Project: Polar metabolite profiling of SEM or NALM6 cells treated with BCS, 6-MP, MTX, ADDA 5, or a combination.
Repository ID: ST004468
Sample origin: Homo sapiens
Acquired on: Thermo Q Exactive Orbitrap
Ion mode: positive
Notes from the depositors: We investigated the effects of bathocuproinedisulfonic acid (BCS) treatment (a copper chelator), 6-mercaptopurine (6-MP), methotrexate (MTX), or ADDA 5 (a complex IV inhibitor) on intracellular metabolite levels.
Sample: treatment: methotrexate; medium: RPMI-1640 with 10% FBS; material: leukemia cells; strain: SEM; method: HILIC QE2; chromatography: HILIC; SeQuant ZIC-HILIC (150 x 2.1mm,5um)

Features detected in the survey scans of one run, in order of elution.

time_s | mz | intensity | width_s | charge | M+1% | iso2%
102 | 181.145 | 1.9e5 | 16 | - | - | -
102 | 274.177 | 1.9e5 | 8 | - | - | -
102 | 124.103 | 1.9e5 | 38 | - | - | -
102 | 263.161 | 1.8e5 | 17 | - | - | -
102 | 240.145 | 1.6e5 | 32 | - | - | -
102 | 198.135 | 1.6e5 | 8 | - | - | -
102 | 139.070 | 1.5e5 | 21 | - | - | -
102 | 223.130 | 1.4e5 | 15 | - | - | -
102 | 173.103 | 1.4e5 | 33 | - | - | -
102 | 135.081 | 1.4e5 | 12 | - | - | -
102 | 173.140 | 1.4e5 | 11 | - | - | -
102 | 140.101 | 1.4e5 | 30 | - | - | -
102 | 182.112 | 1.3e5 | 30 | - | - | -
102 | 174.087 | 1.3e5 | 14 | - | - | -
102 | 260.161 | 1.3e5 | 11 | - | - | -
102 | 193.145 | 1.3e5 | 27 | - | - | -
103 | 180.124 | 6.2e5 | 19 | - | - | -
103 | 233.151 | 6.2e5 | 16 | - | - | -
103 | 219.135 | 5.3e5 | 54 | - | - | -
103 | 120.056 | 5.0e5 | 49 | - | - | -
103 | 229.119 | 4.7e5 | 10 | - | - | -
103 | 247.130 | 4.1e5 | 16 | - | - | -
103 | 243.135 | 4.0e5 | 10 | - | - | -
103 | 290.136 | 1.4e5 | 20 | - | - | -
103 | 221.151 | 1.3e5 | 9 | - | - | -
105 | 231.135 | 8.1e5 | 9 | - | - | -
105 | 217.120 | 6.4e5 | 10 | - | - | -
105 | 205.120 | 3.1e5 | 34 | - | - | -
105 | 146.071 | 1.7e5 | 12 | - | - | -
108 | 747.572 | 1.5e6 | 21 | - | - | -
108 | 902.393 | 1.4e6 | 6 | - | - | -
108 | 674.286 | 1.3e6 | 6 | - | - | -
108 | 750.540 | 1.1e6 | 21 | 1 | 58 | -
108 | 663.453 | 1.1e6 | 6 | 1 | 42 | -
108 | 796.582 | 1.0e6 | 15 | - | - | -
108 | 774.635 | 1.0e6 | 13 | - | - | -
108 | 767.576 | 9.7e5 | 19 | - | - | -
108 | 794.567 | 9.6e5 | 13 | - | - | -
108 | 887.562 | 8.3e5 | 7 | 1 | 52 | -
108 | 538.520 | 8.1e5 | 6 | - | - | -
